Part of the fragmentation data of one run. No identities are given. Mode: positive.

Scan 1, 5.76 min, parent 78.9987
59.4669 81
61.0108 350
63.9979 999
70.9491 319

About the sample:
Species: Mus musculus
MS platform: Q Exactive
Study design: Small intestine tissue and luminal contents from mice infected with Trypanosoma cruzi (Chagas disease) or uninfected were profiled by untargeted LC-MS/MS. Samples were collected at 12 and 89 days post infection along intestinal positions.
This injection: method: C8 reverse phase, positive mode, Q Exactive ddMS2; treatment: uninfected control; setting: jejunum; distance from anus: 25 cm; material: small intestine tissue; health: healthy; time: 12 days post infection
Dataset: Mice GIMap Small-Intestine Positive
Accession: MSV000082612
